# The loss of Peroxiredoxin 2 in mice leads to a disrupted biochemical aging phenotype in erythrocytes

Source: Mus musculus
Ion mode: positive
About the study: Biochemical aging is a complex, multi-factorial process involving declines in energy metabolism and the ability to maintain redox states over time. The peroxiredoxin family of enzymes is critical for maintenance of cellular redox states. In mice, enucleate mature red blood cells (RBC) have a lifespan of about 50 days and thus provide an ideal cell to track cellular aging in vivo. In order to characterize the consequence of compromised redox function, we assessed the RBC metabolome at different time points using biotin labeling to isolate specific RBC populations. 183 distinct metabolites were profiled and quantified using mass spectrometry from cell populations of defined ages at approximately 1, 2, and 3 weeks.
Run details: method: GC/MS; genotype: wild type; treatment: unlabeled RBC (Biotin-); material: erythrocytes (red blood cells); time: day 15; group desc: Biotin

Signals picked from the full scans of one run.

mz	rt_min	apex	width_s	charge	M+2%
70.0	4.70	5.0e5	1	-	-
195.5	4.74	5.6e5	2	-	-
62.2	4.74	3.4e5	2	-	-
85.0	4.75	4.3e7	1	-	-
120.0	4.75	9.2e6	1	1	5
130.1	4.75	7.0e6	1	1	5
255.1	4.75	4.7e6	1	1	4
76.1	4.75	4.5e6	1	-	-
196.9	4.75	2.6e6	2	-	-
113.1	4.75	2.6e6	1	1	17
270.2	4.75	1.7e6	1	1	7
196.0	4.75	1.4e6	1	-	-
82.9	4.75	1.2e6	1	-	-
269.2	4.75	8.6e5	1	-	-
104.0	4.75	7.3e5	1	-	-
169.3	4.75	7.3e5	1	-	-
125.8	4.75	6.9e5	1	-	-
60.1	4.75	6.5e5	1	-	-
135.1	4.75	5.4e5	1	1	9
185.2	4.75	3.9e5	1	-	-
111.2	4.75	3.5e5	2	-	-
98.3	4.75	3.4e5	2	-	-
86.0	4.75	2.7e8	2	1	-
73.0	4.75	1.4e8	1	1	5
198.1	4.75	5.6e7	1	1	3
77.0	4.75	3.8e7	1	1	4
58.1	4.75	2.7e7	1	-	-
56.1	4.75	2.4e7	1	-	-
72.1	4.75	2.2e7	1	-	-
70.1	4.75	1.6e7	1	-	-
57.1	4.75	1.5e7	1	-	-
127.1	4.75	1.1e7	1	1	8
71.1	4.75	6.5e6	1	-	-
69.0	4.75	6.0e6	1	-	-
170.0	4.75	5.4e6	1	1	4
59.1	4.75	3.9e6	1	-	-
55.1	4.75	3.4e6	1	-	-
54.1	4.75	2.3e6	1	-	-
143.0	4.75	2.3e6	1	-	-
63.0	4.75	2.2e6	1	-	-
